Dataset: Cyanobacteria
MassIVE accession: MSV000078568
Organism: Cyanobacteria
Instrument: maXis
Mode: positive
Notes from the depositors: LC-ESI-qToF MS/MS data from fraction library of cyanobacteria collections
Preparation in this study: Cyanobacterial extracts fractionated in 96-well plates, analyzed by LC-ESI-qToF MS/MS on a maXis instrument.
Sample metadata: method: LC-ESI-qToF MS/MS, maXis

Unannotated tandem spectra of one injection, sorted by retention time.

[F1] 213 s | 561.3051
ion 461.2747: 1000
ion 196.1334: 928
ion 150.0916: 842
ion 461.7803: 786
ion 475.2720: 556
ion 168.1393: 537
ion 299.1812: 519
ion 170.0967: 356
ion 420.1927: 305
ion 447.2775: 288
ion 215.1200: 286
ion 329.1541: 286
ion 250.1167: 270
ion 475.7791: 260
ion 374.2023: 207
ion 331.1933: 200
ion 344.1789: 200
ion 167.0892: 198
ion 402.2184: 195
ion 241.1417: 191
ion 255.1630: 191
ion 410.2663: 188

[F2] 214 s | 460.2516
ion 248.1265: 1000
ion 163.0725: 712
ion 402.2128: 575
ion 362.1960: 523
ion 444.3072: 484
ion 194.1559: 464
ion 249.1267: 464
ion 395.2939: 432
ion 457.1284: 425
ion 377.2235: 418
ion 189.1034: 405
ion 456.8490: 386
ion 111.0796: 373
ion 150.1266: 353
ion 155.1217: 353
ion 289.1029: 353
ion 389.9781: 346
ion 391.2368: 346
ion 100.1132: 333
ion 396.2243: 333
ion 457.2277: 333
ion 261.1164: 327

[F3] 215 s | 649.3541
ion 331.1895: 1000
ion 299.1861: 697
ion 373.1850: 655
ion 431.2301: 571
ion 344.2126: 508
ion 459.2108: 471
ion 647.3759: 393
ion 265.1194: 372
ion 417.2052: 366
ion 493.2530: 351
ion 357.2249: 346
ion 341.2577: 330
ion 556.2758: 309
ion 169.1361: 304
ion 470.1913: 293
ion 339.1867: 288
ion 220.8850: 283
ion 396.1768: 283
ion 585.8549: 283
ion 343.1966: 277
ion 193.0925: 272
ion 212.1644: 272

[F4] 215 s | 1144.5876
ion 1126.6147: 1000
ion 420.1905: 944
ion 243.1111: 577
ion 1127.6168: 510
ion 309.2142: 411
ion 196.1317: 359
ion 1128.6119: 308
ion 410.2637: 294
ion 576.3362: 286
ion 421.1909: 240
ion 215.1188: 226
ion 150.0900: 196
ion 818.4141: 171
ion 326.1469: 154
ion 411.2679: 136
ion 309.1746: 130
ion 281.2204: 126
ion 558.3240: 119
ion 503.2250: 116
ion 168.1382: 110
ion 151.0914: 106
ion 392.1674: 105

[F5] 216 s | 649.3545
ion 331.1894: 1000
ion 431.2263: 313
ion 332.1866: 309
ion 329.1619: 222
ion 291.1938: 210
ion 299.1789: 192
ion 313.1934: 189
ion 373.1838: 187
ion 285.1714: 175
ion 489.2646: 175
ion 339.1218: 171
ion 344.2164: 171
ion 374.1843: 161
ion 647.3358: 152
ion 417.2018: 147
ion 381.2679: 136
ion 196.0634: 133
ion 418.2202: 133
ion 315.1352: 131
ion 419.2702: 131
ion 211.0966: 129
ion 241.1492: 129

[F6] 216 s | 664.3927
ion 212.1274: 1000
ion 331.1869: 205
ion 213.1349: 179
ion 260.1859: 109
ion 332.1890: 107
ion 183.1477: 102
ion 214.1320: 94
ion 439.2825: 94
ion 168.1387: 90
ion 182.1196: 76
ion 371.2542: 76
ion 261.1942: 72
ion 336.2294: 70
ion 211.1486: 65
ion 323.1595: 65
ion 633.5490: 65
ion 192.0711: 62
ion 303.1059: 62
ion 471.3152: 60
ion 113.1005: 59
ion 147.0839: 59
ion 180.1028: 58

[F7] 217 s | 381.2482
ion 379.2460: 1000
ion 378.2314: 322
ion 143.0854: 187
ion 169.1027: 174
ion 153.0542: 160
ion 281.1454: 153
ion 363.1743: 151
ion 301.2162: 149
ion 379.1994: 147
ion 347.1768: 145
ion 128.0657: 122
ion 297.1396: 114
ion 317.1768: 113
ion 361.2314: 113
ion 316.1993: 111
ion 175.1164: 109
ion 100.8836: 107
ion 109.1014: 107
ion 223.1340: 107
ion 296.0957: 107
ion 292.1468: 103
ion 249.1523: 101

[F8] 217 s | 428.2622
ion 330.2061: 1000
ion 173.0839: 512
ion 265.7586: 512
ion 426.2513: 512
ion 400.2323: 489
ion 215.1816: 473
ion 153.0542: 466
ion 195.1281: 458
ion 205.0878: 458
ion 202.0637: 443
ion 384.2970: 443
ion 425.2203: 443
ion 156.0927: 427
ion 211.1138: 427
ion 258.1538: 405
ion 255.0518: 397
ion 133.1006: 389
ion 171.0972: 382
ion 210.1405: 382
ion 300.0333: 374
ion 119.0871: 366
ion 215.1057: 366

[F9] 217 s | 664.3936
ion 212.1279: 1000
ion 331.1878: 234
ion 439.2766: 195
ion 213.1308: 166
ion 332.1919: 129
ion 440.2790: 98
ion 168.1373: 96
ion 100.1114: 85
ion 260.1882: 80
ion 325.2185: 80
ion 643.3393: 79
ion 212.0779: 69
ion 453.2329: 62
ion 169.1409: 59
ion 183.0935: 57
ion 152.1078: 56
ion 289.1779: 55
ion 136.1124: 52
ion 210.0308: 52
ion 127.1148: 51
ion 360.1526: 51
ion 594.7336: 51

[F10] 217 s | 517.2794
ion 343.1729: 1000
ion 401.2183: 588
ion 402.2189: 533
ion 255.1630: 473
ion 181.0896: 448
ion 285.1287: 430
ion 311.6660: 394
ion 166.0893: 376
ion 279.1273: 333
ion 175.1059: 327
ion 301.0027: 327
ion 478.7365: 327
ion 391.1548: 321
ion 443.0543: 315
ion 162.0945: 309
ion 318.1452: 309
ion 381.2731: 309
ion 254.0865: 303
ion 299.1790: 303
ion 189.0161: 297
ion 221.1369: 297
ion 281.1960: 297

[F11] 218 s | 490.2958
ion 331.1881: 1000
ion 488.2997: 887
ion 392.2391: 549
ion 346.1945: 523
ion 435.0436: 518
ion 413.2727: 431
ion 412.2255: 349
ion 411.2523: 344
ion 336.2096: 318
ion 411.1115: 318
ion 413.0988: 318
ion 119.0849: 308
ion 136.0930: 308
ion 109.1044: 298
ion 311.6646: 298
ion 466.7419: 282
ion 340.2224: 277
ion 405.2047: 277
ion 329.6565: 272
ion 185.1508: 267
ion 203.0863: 267
ion 273.2369: 267

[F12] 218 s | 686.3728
ion 331.1883: 1000
ion 332.1924: 411
ion 375.2161: 165
ion 527.2742: 160
ion 559.2941: 135
ion 560.3073: 119
ion 377.2325: 112
ion 381.1450: 105
ion 212.1300: 100
ion 654.3668: 94
ion 373.2059: 87
ion 313.1773: 86
ion 376.2162: 81
ion 374.2106: 73
ion 51.0556: 71
ion 486.2561: 70
ion 341.6923: 68
ion 382.2105: 67
ion 349.8374: 66
ion 392.1671: 66
ion 325.2090: 65
ion 333.1965: 64

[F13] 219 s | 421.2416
ion 419.2419: 1000
ion 173.0994: 550
ion 150.0966: 491
ion 351.1669: 392
ion 252.1610: 386
ion 108.0921: 374
ion 386.2777: 363
ion 148.1281: 339
ion 276.2054: 339
ion 247.1455: 328
ion 378.2614: 328
ion 204.1082: 316
ion 235.1734: 316
ion 252.0757: 316
ion 151.1224: 304
ion 289.1537: 304
ion 296.2288: 304
ion 120.0444: 298
ion 418.2842: 298
ion 137.0973: 292
ion 193.1313: 292
ion 353.1762: 292

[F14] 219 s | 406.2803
ion 235.1692: 1000
ion 388.2829: 902
ion 137.0958: 492
ion 389.2893: 363
ion 189.1640: 314
ion 252.1957: 297
ion 404.2450: 270
ion 138.0995: 245
ion 154.1188: 244
ion 136.1142: 235
ion 119.0851: 191
ion 147.1150: 191
ion 370.2730: 189
ion 308.2209: 151
ion 390.2083: 137
ion 185.1308: 133
ion 234.1824: 133
ion 236.1712: 133
ion 125.0954: 131
ion 175.1517: 130
ion 403.2428: 126
ion 109.1029: 122

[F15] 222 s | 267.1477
ion 205.1560: 1000
ion 265.1411: 924
ion 155.1044: 722
ion 229.1242: 697
ion 235.1003: 658
ion 244.0547: 646
ion 121.1004: 633
ion 135.0755: 633
ion 191.0229: 633
ion 205.1303: 608
ion 137.1326: 595
ion 231.2196: 595
ion 105.0697: 583
ion 113.0601: 570
ion 125.1366: 570
ion 259.0880: 570
ion 159.9074: 557
ion 167.1089: 557
ion 181.1295: 557
ion 194.0507: 557
ion 247.1737: 557
ion 185.0991: 544

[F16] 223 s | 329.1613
ion 234.1308: 1000
ion 111.0859: 810
ion 327.2076: 800
ion 124.0384: 770
ion 296.1809: 740
ion 327.1494: 730
ion 293.2120: 720
ion 235.1656: 660
ion 249.1283: 640
ion 157.0961: 620
ion 291.1925: 620
ion 301.1439: 600
ion 151.1093: 590
ion 230.8747: 570
ion 275.2083: 570
ion 233.1969: 550
ion 149.0257: 540
ion 161.1353: 540
ion 182.1192: 540
ion 228.1491: 510
ion 113.0241: 500
ion 127.1348: 500

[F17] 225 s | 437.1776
ion 435.2371: 1000
ion 354.1687: 463
ion 401.2243: 421
ion 359.2120: 414
ion 434.2784: 409
ion 295.1875: 402
ion 173.0368: 378
ion 187.0023: 360
ion 159.1183: 354
ion 205.1313: 341
ion 343.2318: 335
ion 356.1152: 329
ion 305.2439: 323
ion 367.2157: 323
ion 392.1750: 323
ion 323.1092: 317
ion 417.1943: 317
ion 293.0932: 311
ion 154.1228: 305
ion 178.1317: 305
ion 189.1667: 305
ion 402.2774: 305

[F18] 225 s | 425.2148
ion 330.2009: 1000
ion 423.2684: 561
ion 406.2918: 430
ion 227.1736: 395
ion 360.2919: 366
ion 278.2303: 322
ion 153.0198: 317
ion 389.2521: 317
ion 145.1065: 288
ion 109.1044: 278
ion 215.1261: 278
ion 245.1538: 273
ion 172.1165: 268
ion 297.1926: 268
ion 361.2932: 268
ion 129.0701: 264
ion 145.1280: 264
ion 133.1006: 249
ion 199.1069: 249
ion 261.1522: 249
ion 298.1678: 244
ion 347.2328: 244

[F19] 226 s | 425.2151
ion 423.2704: 1000
ion 330.2004: 487
ion 137.0969: 353
ion 377.2331: 311
ion 197.1488: 301
ion 271.0536: 296
ion 154.0555: 290
ion 192.0974: 285
ion 117.0930: 280
ion 145.1088: 280
ion 293.1920: 280
ion 311.1343: 275
ion 350.2283: 275
ion 422.2650: 275
ion 373.2430: 259
ion 290.2008: 249
ion 331.1976: 249
ion 118.0879: 244
ion 200.1361: 244
ion 261.2648: 244
ion 362.1647: 244
ion 423.2207: 238

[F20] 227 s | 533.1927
ion 288.1009: 1000
ion 485.1852: 549
ion 282.0964: 512
ion 530.2001: 494
ion 439.1973: 464
ion 319.1183: 396
ion 305.1776: 384
ion 366.7426: 384
ion 169.0933: 372
ion 242.1474: 354
ion 362.9981: 348
ion 397.2713: 342
ion 485.2287: 342
ion 493.7222: 342
ion 145.1015: 329
ion 187.1192: 323
ion 442.2458: 323
ion 525.9926: 317
ion 259.0625: 305
ion 409.1519: 305
ion 436.1855: 305
ion 472.0623: 305

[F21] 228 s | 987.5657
ion 425.2639: 1000
ion 570.3748: 801
ion 538.3472: 724
ion 426.2699: 289
ion 212.1299: 233
ion 311.1972: 228
ion 539.3542: 210
ion 182.1185: 190
ion 571.3764: 155
ion 293.1923: 149
ion 635.4000: 125
ion 198.1114: 108
ion 411.2501: 102
ion 402.2372: 99
ion 538.4163: 93
ion 540.4022: 91
ion 572.3770: 90
ion 427.2672: 85
ion 589.0536: 82
ion 256.1621: 79
ion 437.1878: 79
ion 228.1570: 78

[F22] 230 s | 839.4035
ion 437.1935: 1000
ion 438.1996: 417
ion 428.2787: 297
ion 526.2193: 163
ion 308.1678: 136
ion 439.1847: 136
ion 256.1653: 126
ion 431.1087: 124
ion 357.1860: 118
ion 150.0553: 110
ion 499.1763: 110
ion 413.2606: 109
ion 440.2349: 109
ion 146.1174: 107
ion 429.2752: 107
ion 354.1983: 105
ion 376.2516: 105
ion 84.1122: 101
ion 504.2671: 101
ion 241.1411: 95
ion 263.1563: 95
ion 517.2791: 95

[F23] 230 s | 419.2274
ion 335.1848: 1000
ion 417.2257: 384
ion 233.1150: 269
ion 404.2810: 248
ion 336.1918: 242
ion 401.2331: 200
ion 168.0794: 192
ion 163.1145: 174
ion 353.2058: 174
ion 155.0690: 170
ion 157.0987: 170
ion 402.2358: 170
ion 135.0775: 166
ion 305.1705: 166
ion 153.0536: 162
ion 416.2786: 154
ion 234.1097: 152
ion 359.2142: 149
ion 93.0729: 145
ion 405.2890: 143
ion 171.1100: 135
ion 268.1913: 127

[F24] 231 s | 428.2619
ion 330.2032: 1000
ion 426.2629: 802
ion 425.2242: 698
ion 173.0943: 662
ion 331.2021: 632
ion 213.0845: 566
ion 423.3096: 522
ion 385.2336: 463
ion 231.1199: 449
ion 297.1237: 419
ion 274.1733: 412
ion 153.0689: 404
ion 387.2635: 404
ion 167.0832: 397
ion 215.0851: 397
ion 371.6718: 397
ion 207.1391: 390
ion 197.1262: 375
ion 241.1905: 375
ion 195.0668: 368
ion 177.9748: 360
ion 217.1539: 360

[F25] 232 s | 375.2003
ion 373.1979: 1000
ion 275.1986: 703
ion 273.1852: 353
ion 373.1082: 341
ion 277.2152: 321
ion 296.1812: 321
ion 131.0831: 313
ion 329.1578: 241
ion 135.0810: 233
ion 249.2401: 229
ion 314.2098: 225
ion 338.2245: 225
ion 299.1495: 221
ion 315.1049: 217
ion 187.1165: 213
ion 264.1258: 213
ion 293.2140: 213
ion 225.1651: 209
ion 247.1280: 209
ion 273.1545: 209
ion 139.0739: 205
ion 258.2016: 205

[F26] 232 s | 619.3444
ion 445.2494: 1000
ion 239.0657: 921
ion 601.4352: 873
ion 183.1144: 778
ion 502.3072: 762
ion 363.1537: 746
ion 560.0568: 746
ion 617.3474: 746
ion 307.1172: 730
ion 379.2107: 730
ion 447.1309: 714
ion 539.1555: 714
ion 264.2649: 698
ion 294.0785: 698
ion 357.2134: 698
ion 608.7344: 698
ion 218.1528: 683
ion 277.2053: 683
ion 505.2822: 683
ion 617.2587: 683
ion 314.2945: 667
ion 555.3099: 667

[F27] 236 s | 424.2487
ion 330.2079: 1000
ion 370.2761: 662
ion 137.0966: 509
ion 406.2502: 427
ion 217.1602: 368
ion 408.2456: 341
ion 234.1891: 279
ion 218.1623: 271
ion 371.2768: 256
ion 421.2597: 241
ion 157.0762: 229
ion 422.2054: 212
ion 136.1163: 206
ion 404.2794: 206
ion 175.1429: 194
ion 109.0733: 191
ion 131.0901: 177
ion 273.1976: 174
ion 181.0843: 168
ion 388.2399: 168
ion 133.1007: 165
ion 132.0878: 159

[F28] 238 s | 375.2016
ion 373.1972: 1000
ion 133.0983: 96
ion 163.1543: 90
ion 275.1956: 90
ion 290.1837: 66
ion 331.1883: 63
ion 189.0899: 57
ion 277.1225: 55
ion 166.0661: 54
ion 311.1622: 54
ion 167.0910: 53
ion 240.2735: 53
ion 353.0944: 52
ion 357.2087: 52
ion 125.0957: 49
ion 153.1009: 49
ion 230.1739: 49
ion 233.1455: 49
ion 48.0742: 48
ion 224.1152: 48
ion 274.1850: 48
ion 280.1955: 48

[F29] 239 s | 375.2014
ion 373.2000: 1000
ion 151.0784: 100
ion 276.2033: 95
ion 275.2013: 90
ion 293.2099: 90
ion 219.1818: 86
ion 147.1198: 83
ion 331.1593: 83
ion 341.2177: 82
ion 153.0891: 76
ion 355.2164: 74
ion 195.1390: 71
ion 319.2345: 67
ion 185.0964: 64
ion 181.1279: 63
ion 193.0822: 62
ion 357.1897: 59
ion 181.0876: 55
ion 187.1507: 54
ion 329.1660: 54
ion 143.0661: 52
ion 146.0548: 52

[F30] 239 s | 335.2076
ion 333.2039: 1000
ion 143.0876: 275
ion 243.1726: 267
ion 121.1021: 254
ion 333.0941: 254
ion 213.0874: 233
ion 215.1200: 221
ion 170.1039: 217
ion 183.1185: 213
ion 229.1604: 213
ion 118.0748: 208
ion 320.2497: 208
ion 147.0812: 200
ion 291.1879: 200
ion 318.2193: 200
ion 253.1571: 196
ion 123.1100: 192
ion 142.0752: 192
ion 177.1659: 192
ion 195.1390: 192
ion 211.0818: 192
ion 159.0855: 188

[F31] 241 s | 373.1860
ion 371.2209: 1000
ion 275.1994: 930
ion 193.1204: 761
ion 173.1335: 683
ion 293.2132: 598
ion 175.1095: 585
ion 291.1938: 556
ion 189.1254: 542
ion 229.1588: 542
ion 288.1651: 528
ion 319.2307: 500
ion 149.8188: 486
ion 206.1121: 486
ion 207.1342: 486
ion 301.2213: 486
ion 192.0997: 458
ion 151.0789: 451
ion 227.1853: 429
ion 107.0827: 422
ion 157.0912: 422
ion 278.1603: 415
ion 293.2633: 408

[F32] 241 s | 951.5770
ion 368.2534: 1000
ion 695.4656: 480
ion 241.1533: 412
ion 369.2567: 375
ion 696.4733: 209
ion 324.2293: 161
ion 242.1593: 146
ion 229.1535: 114
ion 201.0943: 99
ion 600.0400: 99
ion 711.4716: 97
ion 370.2681: 94
ion 130.1255: 92
ion 243.1540: 88
ion 429.1563: 88
ion 371.1923: 87
ion 411.2721: 83
ion 493.2358: 83
ion 649.4764: 83
ion 211.1397: 81
ion 248.1259: 81
ion 366.2511: 81

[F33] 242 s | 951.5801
ion 368.2551: 1000
ion 695.4695: 309
ion 241.1561: 276
ion 369.2559: 208
ion 696.4676: 144
ion 257.1491: 120
ion 368.2968: 114
ion 712.4635: 109
ion 213.1601: 103
ion 370.2337: 85
ion 342.2451: 83
ion 455.3308: 66
ion 711.4850: 58
ion 242.1573: 54
ion 324.2306: 52
ion 360.0655: 52
ion 100.1103: 49
ion 196.1078: 49
ion 697.4611: 48
ion 459.2263: 47
ion 301.1407: 46
ion 373.1697: 45

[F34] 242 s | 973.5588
ion 774.5048: 1000
ion 955.5566: 973
ion 635.4052: 907
ion 505.3717: 893
ion 929.5695: 854
ion 931.5650: 800
ion 216.9191: 734
ion 379.0634: 734
ion 359.2465: 694
ion 486.2683: 654
ion 818.4910: 654
ion 911.5675: 627
ion 551.2419: 614
ion 896.0295: 614
ion 266.1706: 600
ion 898.4976: 600
ion 267.1651: 587
ion 352.0555: 587
ion 566.2152: 587
ion 636.4268: 587
ion 675.0836: 587
ion 971.5767: 587

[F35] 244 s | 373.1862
ion 275.2008: 1000
ion 149.1327: 864
ion 333.2032: 777
ion 155.0995: 728
ion 371.1864: 689
ion 270.1105: 612
ion 215.1493: 602
ion 255.2392: 583
ion 299.0513: 573
ion 266.1998: 554
ion 159.0780: 524
ion 214.0501: 524
ion 162.9773: 515
ion 233.1102: 505
ion 313.1382: 505
ion 292.2226: 485
ion 329.1670: 485
ion 357.1846: 485
ion 193.0672: 476
ion 201.0887: 476
ion 320.2657: 476
ion 241.0174: 456

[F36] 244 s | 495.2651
ion 331.1864: 1000
ion 415.1389: 917
ion 353.1877: 766
ion 210.1541: 743
ion 333.1996: 735
ion 430.7285: 720
ion 305.6818: 614
ion 492.2523: 538
ion 417.7469: 462
ion 294.6760: 455
ion 451.2594: 455
ion 261.1359: 440
ion 295.1784: 440
ion 455.2854: 440
ion 226.1606: 432
ion 264.2098: 432
ion 305.1879: 432
ion 178.0863: 424
ion 296.6779: 424
ion 464.2725: 424
ion 444.7730: 409
ion 117.0735: 402

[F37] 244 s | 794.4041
ion 510.2309: 1000
ion 509.2408: 964
ion 375.2133: 951
ion 373.1989: 793
ion 551.2906: 781
ion 681.4638: 756
ion 377.2250: 659
ion 441.2519: 634
ion 203.1485: 610
ion 765.4433: 598
ion 401.1920: 586
ion 261.1037: 561
ion 495.2768: 561
ion 373.8795: 549
ion 339.2500: 537
ion 354.0185: 537
ion 397.2263: 537
ion 480.2133: 537
ion 779.4316: 537
ion 394.2425: 524
ion 581.2823: 524
ion 476.2680: 512

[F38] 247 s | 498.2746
ion 495.2821: 1000
ion 495.7866: 603
ion 496.2906: 252
ion 344.1975: 169
ion 306.1724: 162
ion 473.2642: 146
ion 345.1992: 128
ion 495.0615: 128
ion 341.1696: 124
ion 326.1925: 119
ion 331.1824: 113
ion 449.2049: 113
ion 198.0829: 112
ion 340.1741: 112
ion 356.1878: 110
ion 452.2539: 110
ion 123.9726: 108
ion 308.1466: 108
ion 321.3011: 106
ion 464.2725: 104
ion 253.1511: 103
ion 376.7456: 101

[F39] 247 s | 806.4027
ion 329.1683: 1000
ion 421.2534: 924
ion 368.1996: 879
ion 666.3466: 848
ion 309.1675: 818
ion 662.6426: 818
ion 421.6729: 803
ion 299.1268: 788
ion 477.2650: 788
ion 518.3248: 788
ion 190.1146: 773
ion 375.2117: 758
ion 378.1762: 743
ion 418.2267: 727
ion 440.1844: 727
ion 653.2141: 727
ion 342.1665: 712
ion 377.2273: 697
ion 497.2803: 697
ion 565.1259: 697
ion 276.9632: 682
ion 451.2260: 682

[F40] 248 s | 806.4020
ion 608.3096: 1000
ion 578.3030: 969
ion 146.1269: 953
ion 407.1012: 876
ion 466.2289: 859
ion 245.1130: 844
ion 152.0781: 813
ion 391.2213: 797
ion 622.2524: 766
ion 695.8098: 766
ion 249.1269: 750
ion 579.4805: 735
ion 435.2382: 719
ion 652.6804: 719
ion 750.7960: 719
ion 164.0690: 703
ion 357.2009: 703
ion 428.2759: 703
ion 429.2922: 703
ion 439.1930: 703
ion 227.0953: 688
ion 322.1794: 688

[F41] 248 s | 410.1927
ion 390.2990: 1000
ion 346.1800: 709
ion 168.1860: 651
ion 169.1009: 640
ion 179.1236: 640
ion 245.0444: 616
ion 245.1084: 616
ion 237.1155: 593
ion 381.1662: 593
ion 392.2966: 581
ion 207.1190: 570
ion 223.1299: 570
ion 360.6962: 570
ion 159.0780: 558
ion 338.2242: 558
ion 131.0853: 547
ion 298.1468: 547
ion 373.2003: 547
ion 377.2288: 547
ion 137.1023: 535
ion 186.9993: 535
ion 263.1626: 535

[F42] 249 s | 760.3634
ion 377.0510: 1000
ion 375.2126: 985
ion 610.2669: 939
ion 316.6768: 923
ion 550.2596: 923
ion 523.3256: 908
ion 111.0482: 831
ion 462.2291: 831
ion 182.1165: 785
ion 338.1950: 785
ion 325.2408: 770
ion 126.8948: 754
ion 329.1684: 754
ion 204.0998: 739
ion 377.2354: 739
ion 523.2618: 739
ion 547.3655: 739
ion 453.2111: 723
ion 466.2728: 723
ion 473.2736: 708
ion 381.2633: 692
ion 563.3015: 677

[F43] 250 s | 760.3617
ion 377.2383: 1000
ion 550.2599: 881
ion 381.2555: 810
ion 404.2031: 810
ion 495.7846: 690
ion 380.2303: 667
ion 757.2881: 655
ion 380.9602: 619
ion 422.1227: 607
ion 161.1353: 595
ion 307.1588: 595
ion 460.2415: 584
ion 716.3595: 584
ion 503.7798: 571
ion 459.1491: 559
ion 487.1284: 559
ion 678.4639: 559
ion 438.1617: 548
ion 524.7195: 548
ion 155.0846: 536
ion 337.1124: 536
ion 338.1107: 536

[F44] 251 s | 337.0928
ion 335.2185: 1000
ion 109.0652: 444
ion 335.1833: 435
ion 205.1188: 324
ion 151.1175: 287
ion 274.1880: 282
ion 292.2211: 278
ion 173.0941: 273
ion 175.1556: 273
ion 194.9777: 259
ion 207.1017: 259
ion 283.1780: 259
ion 184.0472: 245
ion 275.1544: 245
ion 254.1749: 236
ion 66.9929: 232
ion 225.1260: 232
ion 165.1311: 227
ion 289.1774: 227
ion 165.0186: 222
ion 246.2327: 222
ion 257.1917: 222

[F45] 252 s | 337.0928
ion 335.2185: 1000
ion 335.1783: 386
ion 291.1962: 329
ion 259.1659: 300
ion 289.1838: 297
ion 301.2183: 221
ion 334.2391: 218
ion 231.1136: 211
ion 303.2334: 211
ion 310.2498: 207
ion 167.1036: 204
ion 159.1180: 197
ion 191.1478: 193
ion 169.0947: 189
ion 211.1163: 189
ion 304.9965: 189
ion 117.0787: 182
ion 152.1124: 182
ion 195.1083: 182
ion 227.1293: 182
ion 103.0356: 179
ion 303.1849: 179

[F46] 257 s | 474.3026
ion 376.2440: 1000
ion 322.1014: 547
ion 457.3195: 509
ion 248.1275: 497
ion 150.0540: 472
ion 195.0754: 454
ion 184.0747: 397
ion 437.2592: 367
ion 139.0388: 354
ion 201.0805: 354
ion 177.0550: 336
ion 458.3264: 336
ion 276.0769: 329
ion 111.0421: 323
ion 428.1681: 311
ion 403.2682: 304
ion 472.2619: 304
ion 114.0592: 298
ion 135.1162: 298
ion 261.7767: 286
ion 318.1667: 286
ion 401.2724: 286

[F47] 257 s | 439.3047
ion 421.3104: 1000
ion 422.3180: 456
ion 159.1171: 244
ion 171.1167: 239
ion 137.0938: 226
ion 359.2149: 215
ion 185.1314: 185
ion 145.1003: 150
ion 199.1497: 133
ion 189.1638: 120
ion 376.2802: 118
ion 388.2741: 116
ion 161.1407: 108
ion 237.1878: 103
ion 252.1995: 103
ion 288.9243: 101
ion 437.2352: 101
ion 367.2594: 97
ion 169.1028: 96
ion 179.0280: 96
ion 186.1520: 96
ion 201.1606: 96

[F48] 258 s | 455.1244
ion 375.2153: 1000
ion 331.1888: 550
ion 389.2889: 194
ion 235.1720: 169
ion 388.2835: 169
ion 376.2164: 115
ion 329.1733: 108
ion 189.1635: 105
ion 332.1906: 102
ion 421.3145: 98
ion 422.3177: 77
ion 405.2933: 71
ion 236.1723: 69
ion 404.2768: 69
ion 370.2795: 66
ion 413.0311: 60
ion 137.0974: 59
ion 190.1682: 57
ion 347.1833: 56
ion 168.1030: 51
ion 303.1824: 51
ion 357.1974: 50

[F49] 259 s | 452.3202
ion 388.2849: 1000
ion 375.2169: 898
ion 331.1912: 766
ion 235.1688: 516
ion 389.2948: 450
ion 137.0974: 279
ion 449.2357: 273
ion 449.7402: 247
ion 217.1576: 227
ion 236.1732: 214
ion 154.1245: 208
ion 315.1831: 203
ion 189.1658: 201
ion 449.2819: 201
ion 370.2759: 198
ion 371.2688: 190
ion 252.1983: 188
ion 376.2215: 182
ion 102.0706: 174
ion 406.2921: 156
ion 199.1578: 154
ion 270.1182: 154

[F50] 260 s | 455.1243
ion 375.2147: 1000
ion 331.1888: 976
ion 376.2198: 412
ion 329.1709: 194
ion 235.1694: 153
ion 332.1940: 142
ion 388.2823: 140
ion 189.1642: 117
ion 389.2873: 105
ion 347.1786: 104
ion 154.1237: 87
ion 404.2835: 82
ion 421.3092: 76
ion 406.2033: 62
ion 252.2015: 57
ion 217.1595: 57
ion 236.1732: 52
ion 357.1998: 52
ion 193.1205: 51
ion 373.1969: 51
ion 309.2332: 50
ion 380.4560: 48

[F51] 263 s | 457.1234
ion 455.1414: 1000
ion 375.2125: 817
ion 331.1874: 762
ion 376.2180: 193
ion 332.1931: 116
ion 329.1707: 87
ion 309.2049: 62
ion 455.3502: 59
ion 303.1528: 56
ion 347.1803: 54
ion 133.1049: 52
ion 333.1902: 51
ion 330.1739: 49
ion 346.2405: 48
ion 317.1779: 47
ion 335.2219: 45
ion 149.0207: 44
ion 406.3084: 42
ion 358.2139: 40
ion 402.2644: 40
ion 310.2301: 39
ion 455.2756: 39

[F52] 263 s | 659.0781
ion 424.0952: 1000
ion 426.0901: 531
ion 623.1227: 437
ion 625.1182: 237
ion 380.1018: 186
ion 387.2551: 186
ion 624.1297: 186
ion 222.0187: 160
ion 509.1054: 158
ion 626.1284: 156
ion 223.0246: 147
ion 147.1196: 128
ion 472.7622: 124
ion 581.1256: 124
ion 635.4318: 124
ion 210.1024: 122
ion 614.2352: 122
ion 348.4048: 117
ion 501.3343: 111
ion 121.0604: 107
ion 294.1291: 107
ion 365.2685: 107

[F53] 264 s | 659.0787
ion 424.0946: 1000
ion 623.1280: 648
ion 625.1204: 547
ion 222.0169: 381
ion 425.1015: 373
ion 624.1303: 299
ion 426.0803: 258
ion 553.0827: 140
ion 339.1870: 131
ion 468.2940: 131
ion 444.0296: 125
ion 579.1288: 125
ion 222.0458: 114
ion 467.2437: 114
ion 641.0981: 114
ion 408.1212: 110
ion 291.1705: 108
ion 363.1794: 106
ion 585.3824: 106
ion 317.2433: 104
ion 361.2250: 104
ion 316.9066: 102

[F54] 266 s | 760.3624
ion 685.3534: 1000
ion 732.3935: 968
ion 686.3627: 926
ion 427.2061: 821
ion 542.2740: 768
ion 703.3462: 705
ion 610.2902: 674
ion 594.2874: 621
ion 543.2782: 600
ion 252.1416: 589
ion 492.1037: 589
ion 185.1664: 579
ion 105.0696: 568
ion 428.2447: 568
ion 635.3510: 568
ion 107.9699: 558
ion 225.8937: 558
ion 550.2634: 558
ion 711.3439: 558
ion 738.3949: 558
ion 248.1692: 547
ion 359.2214: 547

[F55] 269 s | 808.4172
ion 509.2426: 1000
ion 778.4307: 700
ion 490.2810: 497
ion 164.1098: 485
ion 313.1596: 479
ion 523.2983: 442
ion 510.2450: 436
ion 518.2891: 393
ion 359.2086: 387
ion 400.1821: 368
ion 474.3176: 344
ion 476.2093: 344
ion 345.1747: 338
ion 613.3108: 338
ion 706.8515: 331
ion 273.1576: 325
ion 747.3318: 325
ion 390.8632: 319
ion 403.2460: 319
ion 486.7202: 319
ion 223.1091: 307
ion 464.2681: 307

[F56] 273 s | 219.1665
ion 217.1062: 1000
ion 135.0771: 198
ion 196.1189: 154
ion 179.0837: 149
ion 119.0860: 144
ion 149.1036: 141
ion 158.9200: 141
ion 166.1046: 141
ion 139.1138: 138
ion 176.0789: 136
ion 176.1212: 133
ion 148.0265: 130
ion 197.0090: 130
ion 147.1272: 125
ion 154.0307: 125
ion 157.9980: 122
ion 109.0969: 119
ion 163.1111: 119
ion 164.1164: 119
ion 177.1633: 119
ion 183.0686: 119
ion 197.1012: 119

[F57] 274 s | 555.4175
ion 355.2599: 1000
ion 200.1655: 207
ion 356.2633: 181
ion 146.1157: 169
ion 217.1038: 103
ion 355.1729: 97
ion 417.3160: 97
ion 280.0956: 95
ion 213.0875: 88
ion 455.1752: 88
ion 165.1083: 86
ion 341.0707: 86
ion 417.2062: 84
ion 100.1114: 83
ion 165.0878: 83
ion 152.0733: 81
ion 385.1673: 81
ion 531.8054: 79
ion 174.0277: 78
ion 231.1532: 78
ion 319.1219: 78
ion 332.1747: 78

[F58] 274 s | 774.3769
ion 564.2798: 1000
ion 359.2197: 858
ion 772.2916: 832
ion 565.2763: 788
ion 383.2167: 779
ion 619.0447: 549
ion 730.3611: 531
ion 738.4143: 531
ion 107.9743: 487
ion 765.2560: 487
ion 285.0769: 469
ion 360.2138: 469
ion 316.2946: 451
ion 464.2557: 443
ion 501.2148: 443
ion 227.1493: 434
ion 455.2174: 434
ion 701.9710: 434
ion 290.1802: 425
ion 235.1309: 416
ion 259.0849: 416
ion 725.1490: 416

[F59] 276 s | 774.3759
ion 359.2175: 1000
ion 424.1781: 534
ion 565.2836: 402
ion 664.7916: 402
ion 331.1539: 390
ion 464.2585: 377
ion 444.1437: 371
ion 504.1956: 352
ion 746.4134: 346
ion 570.3141: 340
ion 235.0974: 333
ion 668.2288: 333
ion 334.2139: 327
ion 564.2631: 327
ion 319.1823: 321
ion 425.1407: 321
ion 473.1093: 321
ion 730.3689: 321
ion 385.0969: 308
ion 467.1845: 308
ion 752.4332: 308
ion 747.4044: 302

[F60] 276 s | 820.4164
ion 464.2593: 1000
ion 637.3458: 734
ion 510.5613: 722
ion 441.1583: 678
ion 370.1770: 667
ion 652.8079: 633
ion 289.1573: 589
ion 139.0340: 567
ion 141.0925: 556
ion 276.0666: 556
ion 423.7888: 556
ion 397.1602: 544
ion 746.1085: 544
ion 265.1877: 522
ion 379.2571: 522
ion 406.1910: 522
ion 439.1949: 522
ion 265.9661: 511
ion 315.1948: 511
ion 536.1696: 511
ion 559.8965: 511
ion 404.1874: 500

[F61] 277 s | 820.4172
ion 401.2270: 1000
ion 434.2796: 949
ion 301.1751: 874
ion 404.1962: 848
ion 192.1453: 759
ion 404.9438: 759
ion 818.4432: 709
ion 377.2327: 595
ion 541.9916: 595
ion 646.3051: 582
ion 623.3253: 570
ion 729.5771: 570
ion 428.1838: 557
ion 443.2339: 557
ion 716.4397: 557
ion 312.1212: 544
ion 375.2253: 544
ion 484.2664: 544
ion 491.2664: 544
ion 246.1111: 532
ion 393.2986: 532
ion 440.1096: 532

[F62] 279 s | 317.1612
ion 315.2217: 1000
ion 315.1955: 442
ion 183.1174: 203
ion 241.1508: 166
ion 187.1118: 134
ion 109.1000: 118
ion 119.0846: 115
ion 197.1288: 99
ion 276.7245: 91
ion 136.0833: 88
ion 257.1182: 85
ion 296.0616: 85
ion 227.1833: 84
ion 239.0860: 82
ion 187.1379: 81
ion 199.1177: 81
ion 133.1164: 79
ion 207.0815: 79
ion 229.1601: 79
ion 188.0511: 78
ion 299.1998: 78
ion 308.1491: 78

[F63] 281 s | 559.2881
ion 355.2601: 1000
ion 291.1944: 511
ion 418.7114: 475
ion 200.1639: 360
ion 356.2587: 360
ion 341.2426: 346
ion 179.1166: 212
ion 527.2671: 201
ion 445.2298: 179
ion 441.2289: 176
ion 557.2845: 170
ion 233.1300: 168
ion 396.1947: 168
ion 331.1681: 162
ion 310.0956: 154
ion 313.1486: 151
ion 100.1352: 146
ion 181.1268: 143
ion 413.2170: 143
ion 435.1840: 143
ion 343.2423: 140
ion 147.0256: 137
